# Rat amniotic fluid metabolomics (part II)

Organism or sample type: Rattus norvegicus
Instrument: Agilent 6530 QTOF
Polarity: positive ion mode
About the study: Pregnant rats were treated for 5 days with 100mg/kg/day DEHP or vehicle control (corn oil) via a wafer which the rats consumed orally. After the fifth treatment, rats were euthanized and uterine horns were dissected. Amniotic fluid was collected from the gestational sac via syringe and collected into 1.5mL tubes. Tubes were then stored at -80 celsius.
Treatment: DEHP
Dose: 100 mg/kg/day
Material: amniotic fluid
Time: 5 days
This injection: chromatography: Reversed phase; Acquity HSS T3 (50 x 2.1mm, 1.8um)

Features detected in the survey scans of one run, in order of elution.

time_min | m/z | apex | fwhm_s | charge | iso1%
23.39 | 497.309 | 4.7e3 | 3 | 2 | 49
23.39 | 466.823 | 4.5e3 | 4 | - | -
23.39 | 425.262 | 1.9e3 | 3 | - | -
23.39 | 422.302 | 3.2e3 | 4 | - | -
23.39 | 475.292 | 3.1e3 | 4 | 2 | 58
23.39 | 865.627 | 2.9e3 | 3 | - | -
23.39 | 597.394 | 2.2e3 | 9 | - | -
23.39 | 304.939 | 2.0e3 | 3 | - | -
23.40 | 821.599 | 3.5e3 | 3 | 1 | 47
23.40 | 295.196 | 3.4e3 | 28 | - | -
23.40 | 158.996 | 2.8e3 | 7 | - | -
23.40 | 571.405 | 2.6e3 | 4 | - | -
23.40 | 419.314 | 2.2e3 | 4 | - | -
23.40 | 191.023 | 1.8e3 | 8 | - | -
23.41 | 777.572 | 4.0e3 | 4 | 1 | 52
23.43 | 316.253 | 6.9e3 | 2 | 2 | 52
23.43 | 611.409 | 6.2e3 | 3 | 1 | 46
23.43 | 733.547 | 4.2e3 | 4 | 1 | 33
23.43 | 319.258 | 2.2e3 | 2 | - | -
23.43 | 200.134 | 2.1e3 | 10 | - | -
23.44 | 689.520 | 3.7e3 | 3 | - | -
23.44 | 645.495 | 3.4e3 | 3 | - | -
23.44 | 229.944 | 2.6e3 | 39 | - | -
23.44 | 97.971 | 2.3e3 | 27 | - | -
23.44 | 493.354 | 2.1e3 | 4 | - | -
23.45 | 347.295 | 8.7e3 | 3 | - | -
23.45 | 601.468 | 3.4e3 | 3 | 1 | 33
23.47 | 473.360 | 5.1e3 | 4 | 1 | 31
23.47 | 557.440 | 3.1e3 | 3 | 1 | 36
23.47 | 158.994 | 3.0e3 | 14 | - | -
23.47 | 433.334 | 2.3e3 | 5 | - | -
23.48 | 513.413 | 3.0e3 | 3 | 1 | 39
23.48 | 157.084 | 1.9e3 | 33 | - | -
23.49 | 633.357 | 7.1e3 | 4 | 2 | 63
23.49 | 100.964 | 2.4e3 | 7 | - | -
23.49 | 105.474 | 2.1e3 | 33 | - | -
23.49 | 381.335 | 3.9e3 | 3 | - | -
23.50 | 425.359 | 3.4e3 | 3 | - | -
23.50 | 100.962 | 2.7e3 | 41 | - | -
23.50 | 467.380 | 2.1e3 | 4 | - | -
23.50 | 337.238 | 1.9e3 | 12 | - | -
23.51 | 421.337 | 3.0e3 | 6 | - | -
23.51 | 304.942 | 2.2e3 | 13 | - | -
23.52 | 455.319 | 5.2e3 | 8 | 1 | 35
23.52 | 133.970 | 2.0e3 | 25 | - | -
23.53 | 378.255 | 6.7e3 | 4 | 2 | 50
23.53 | 717.557 | 4.3e3 | 4 | - | -
23.53 | 158.998 | 2.6e3 | 4 | - | -
23.53 | 170.991 | 1.9e3 | 11 | - | -
23.53 | 607.422 | 1.9e3 | 3 | - | -
23.54 | 445.368 | 2.8e3 | 3 | - | -
23.55 | 343.196 | 3.0e3 | 30 | - | -
23.55 | 128.980 | 2.7e3 | 36 | - | -
23.55 | 239.146 | 1.8e3 | 4 | - | -
23.56 | 127.956 | 8.9e3 | 32 | - | -
23.56 | 425.341 | 4.1e3 | 3 | - | -
23.56 | 161.972 | 2.7e3 | 14 | - | -
23.56 | 214.985 | 2.6e3 | 40 | - | -
23.56 | 304.946 | 2.2e3 | 4 | - | -
23.56 | 290.933 | 1.8e3 | 12 | - | -
23.57 | 182.630 | 2.3e3 | 10 | - | -
23.58 | 340.357 | 8.4e3 | 3 | 1 | 26
23.58 | 205.988 | 2.3e3 | 86 | - | -
23.58 | 191.022 | 2.0e3 | 19 | - | -
23.59 | 531.817 | 4.6e3 | 3 | 2 | 63
23.59 | 272.945 | 2.8e3 | 15 | - | -
23.59 | 147.954 | 5.8e3 | 105 | - | -
23.59 | 187.983 | 4.4e3 | 106 | - | -
23.59 | 351.256 | 3.8e3 | 4 | - | -
23.59 | 146.958 | 3.6e3 | 65 | - | -
23.59 | 698.587 | 2.9e3 | 14 | - | -
23.59 | 451.284 | 2.8e3 | 4 | 1 | 37
23.59 | 392.281 | 2.6e3 | 4 | - | -
23.60 | 711.551 | 7.7e3 | 29 | 1 | 54
23.61 | 675.544 | 6.7e3 | 4 | 1 | 47
23.61 | 185.989 | 6.4e3 | 105 | - | -
23.61 | 144.976 | 5.4e3 | 72 | - | -
23.61 | 117.959 | 2.4e3 | 8 | - | -
23.61 | 399.229 | 2.1e3 | 5 | - | -
23.62 | 255.944 | 2.2e3 | 58 | - | -
23.63 | 188.978 | 6.1e3 | 105 | - | -
23.63 | 167.066 | 5.8e3 | 6 | - | -
23.63 | 206.133 | 4.6e3 | 3 | 2 | 36
23.63 | 395.290 | 4.0e3 | 4 | - | -
23.63 | 395.222 | 2.7e3 | 6 | - | -
23.63 | 323.226 | 2.3e3 | 4 | - | -
23.63 | 373.312 | 2.3e3 | 3 | - | -
23.64 | 139.987 | 5.2e3 | 106 | - | -
23.64 | 366.373 | 4.7e3 | 3 | - | -
23.64 | 135.926 | 4.6e3 | 76 | - | -
23.64 | 698.575 | 3.1e3 | 3 | - | -
23.64 | 133.930 | 7.0e3 | 89 | - | -
23.64 | 607.421 | 2.5e3 | 3 | - | -
23.64 | 393.753 | 2.2e3 | 5 | - | -
23.64 | 211.934 | 2.0e3 | 16 | - | -
23.65 | 437.360 | 2.7e3 | 5 | - | -
23.66 | 205.990 | 2.0e3 | 6 | - | -
23.66 | 170.994 | 1.9e3 | 13 | - | -
23.67 | 358.731 | 6.2e3 | 4 | 2 | 44
23.67 | 678.505 | 5.1e3 | 4 | 1 | 34
23.67 | 700.490 | 2.8e3 | 5 | - | -
23.67 | 290.932 | 1.9e3 | 21 | - | -
23.67 | 679.501 | 1.8e3 | 5 | - | -
23.68 | 611.407 | 5.9e3 | 4 | 1 | 39
23.69 | 447.351 | 3.3e3 | 10 | 1 | 39
23.69 | 727.562 | 2.3e3 | 10 | - | -
23.70 | 379.245 | 4.6e3 | 4 | 2 | 45
23.70 | 492.406 | 4.0e3 | 9 | - | -
23.70 | 450.792 | 3.3e3 | 4 | 2 | 50
23.70 | 884.608 | 3.0e3 | 4 | 1 | 51
23.70 | 785.515 | 2.3e3 | 6 | 1 | 61
23.70 | 142.032 | 2.1e3 | 5 | - | -
23.70 | 713.558 | 2.0e3 | 41 | - | -
23.70 | 418.759 | 2.0e3 | 6 | - | -
23.71 | 412.234 | 3.6e3 | 5 | 2 | 34
23.71 | 380.245 | 2.0e3 | 4 | 2 | 41
23.71 | 175.979 | 1.9e3 | 4 | - | -
23.72 | 176.953 | 8.3e3 | 91 | - | -
23.73 | 318.944 | 2.1e3 | 10 | - | -
23.74 | 304.940 | 2.5e3 | 5 | - | -
23.74 | 127.981 | 6.2e3 | 32 | - | -
23.74 | 156.986 | 3.5e3 | 88 | - | -
23.74 | 304.946 | 2.5e3 | 18 | - | -
23.74 | 323.224 | 2.3e3 | 5 | - | -
23.74 | 903.739 | 1.8e3 | 40 | - | -
23.75 | 97.972 | 2.2e3 | 10 | - | -
23.76 | 112.006 | 2.2e3 | 181 | - | -
23.77 | 704.528 | 5.2e3 | 7 | 1 | 50
23.77 | 726.506 | 3.8e3 | 5 | - | -
23.77 | 272.947 | 3.1e3 | 14 | - | -
23.78 | 371.739 | 7.2e3 | 5 | 2 | 50
23.78 | 726.514 | 3.4e3 | 6 | - | -
23.78 | 635.453 | 2.8e3 | 3 | 1 | 39
23.78 | 724.603 | 2.4e3 | 5 | - | -
23.78 | 178.950 | 2.4e3 | 41 | - | -
23.78 | 157.083 | 2.1e3 | 30 | - | -
23.79 | 169.986 | 6.2e3 | 69 | - | -
23.79 | 214.985 | 2.9e3 | 42 | - | -
23.79 | 395.224 | 2.4e3 | 12 | 1 | 35
23.80 | 364.256 | 5.0e3 | 4 | 2 | 31
23.80 | 449.364 | 4.0e3 | 5 | - | -
23.80 | 408.754 | 2.3e3 | 4 | - | -
23.80 | 318.945 | 2.2e3 | 6 | - | -
23.81 | 492.431 | 2.4e3 | 3 | - | -
23.81 | 741.557 | 2.2e3 | 4 | 1 | 51
23.81 | 421.246 | 2.0e3 | 3 | - | -
23.82 | 915.738 | 9.3e3 | 3 | 1 | 75
23.82 | 719.571 | 8.0e3 | 4 | 1 | 44
23.82 | 263.681 | 6.6e3 | 3 | 2 | 41
23.82 | 243.168 | 4.7e3 | 3 | - | -
23.82 | 531.338 | 3.5e3 | 2 | 1 | 38
23.82 | 689.559 | 3.4e3 | 4 | - | -
23.82 | 778.539 | 1.8e3 | 5 | 1 | 62
23.83 | 169.124 | 9.5e3 | 4 | 2 | 18
23.83 | 191.020 | 2.0e3 | 6 | - | -
23.83 | 392.312 | 2.0e3 | 2 | - | -
23.83 | 728.557 | 1.9e3 | 14 | - | -
23.84 | 210.151 | 3.9e3 | 4 | - | -
23.84 | 318.268 | 3.2e3 | 3 | 2 | 43
23.84 | 569.385 | 5.8e3 | 4 | 1 | 41
23.84 | 647.373 | 2.6e3 | 5 | 2 | 76
23.85 | 396.747 | 9.3e3 | 4 | 2 | 50
23.85 | 754.539 | 8.6e3 | 5 | 1 | 52
23.85 | 127.965 | 8.2e3 | 3 | - | -
23.86 | 776.521 | 3.7e3 | 4 | 1 | 48
23.86 | 483.348 | 3.6e3 | 11 | - | -
23.86 | 158.993 | 2.4e3 | 4 | - | -
23.87 | 369.763 | 7.9e3 | 4 | 2 | 54
23.87 | 521.382 | 2.5e3 | 4 | 1 | 38
23.87 | 423.343 | 2.4e3 | 4 | - | -
23.87 | 168.016 | 2.1e3 | 57 | - | -
23.88 | 453.335 | 6.7e3 | 6 | 1 | 34
23.88 | 185.110 | 6.3e3 | 5 | - | -
23.88 | 700.575 | 4.4e3 | 2 | 1 | 57
23.88 | 295.195 | 3.2e3 | 14 | - | -
23.88 | 205.988 | 2.2e3 | 18 | - | -
23.89 | 142.030 | 2.2e3 | 18 | - | -
23.89 | 384.746 | 9.8e3 | 6 | 2 | 48
23.89 | 730.540 | 8.6e3 | 5 | 1 | 48
23.90 | 395.231 | 2.5e3 | 5 | - | -
23.90 | 826.538 | 1.8e3 | 9 | - | -
23.91 | 382.323 | 4.8e3 | 4 | 1 | 33
23.91 | 804.554 | 2.7e3 | 5 | 1 | 61
23.92 | 394.759 | 3.1e3 | 4 | - | -
23.92 | 421.755 | 2.9e3 | 7 | 2 | 67
23.92 | 750.565 | 2.6e3 | 4 | 1 | 55
23.93 | 155.128 | 2.3e3 | 57 | - | -
23.93 | 323.226 | 2.0e3 | 14 | - | -
23.93 | 737.578 | 2.0e3 | 22 | - | -
23.93 | 97.967 | 1.8e3 | 5 | - | -
23.94 | 853.726 | 7.3e3 | 35 | - | -
23.94 | 881.756 | 3.6e3 | 32 | 1 | 63
23.94 | 502.216 | 2.8e3 | 22 | - | -
23.94 | 167.067 | 4.9e3 | 5 | - | -
23.94 | 117.956 | 2.1e3 | 10 | - | -
23.94 | 286.930 | 2.1e3 | 37 | - | -
23.94 | 290.932 | 2.0e3 | 13 | 1 | 31
23.95 | 127.956 | 9.3e3 | 4 | - | -
23.95 | 127.979 | 6.2e3 | 4 | - | -
23.95 | 272.947 | 3.3e3 | 9 | - | -
